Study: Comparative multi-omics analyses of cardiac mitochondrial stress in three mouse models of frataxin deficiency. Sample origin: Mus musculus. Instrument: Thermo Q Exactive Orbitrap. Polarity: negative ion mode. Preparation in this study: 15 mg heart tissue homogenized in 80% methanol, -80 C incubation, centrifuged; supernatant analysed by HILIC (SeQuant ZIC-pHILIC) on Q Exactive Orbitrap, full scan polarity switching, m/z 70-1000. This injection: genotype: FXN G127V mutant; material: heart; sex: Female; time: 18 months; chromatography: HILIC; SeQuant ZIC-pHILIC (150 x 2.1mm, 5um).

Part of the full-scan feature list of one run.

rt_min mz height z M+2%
13.16 201.113 1.7e4 - -
13.16 144.045 1.7e4 - -
13.16 185.045 1.5e4 - -
13.16 132.642 1.5e4 - -
13.18 252.973 1.6e5 - -
13.18 133.007 1.5e5 - -
13.18 133.006 8.7e4 - -
13.18 133.024 6.8e4 - -
13.18 350.950 6.6e4 - -
13.18 290.981 5.5e4 - -
13.18 372.931 3.8e4 - -
13.18 238.976 3.4e4 - -
13.18 150.042 3.0e4 - -
13.18 188.056 2.1e4 - -
13.18 180.041 2.1e4 - -
13.18 157.025 1.9e4 - -
13.18 171.030 1.8e4 - -
13.18 276.108 1.7e4 - -
13.20 289.017 8.1e4 - -
13.20 257.176 3.8e4 - -
13.20 215.017 3.2e4 - -
13.20 331.947 2.4e4 - -
13.20 161.006 2.3e4 - -
13.20 162.077 2.2e4 - -
13.20 215.005 2.1e4 - -
13.20 145.041 2.1e4 - -
13.20 152.072 1.8e4 - -
13.20 127.897 1.5e4 - -
13.22 460.028 1.0e5 - -
13.22 386.969 5.6e4 - -
13.22 175.025 4.3e4 - -
13.22 132.805 3.9e4 - -
13.22 138.039 2.6e4 - -
13.22 160.040 2.4e4 - -
13.22 482.010 2.1e4 - -
13.22 194.997 2.1e4 - -
13.24 126.020 1.5e5 - -
13.24 615.085 6.3e4 - -
13.24 139.004 5.3e4 - -
13.24 177.019 4.7e4 - -
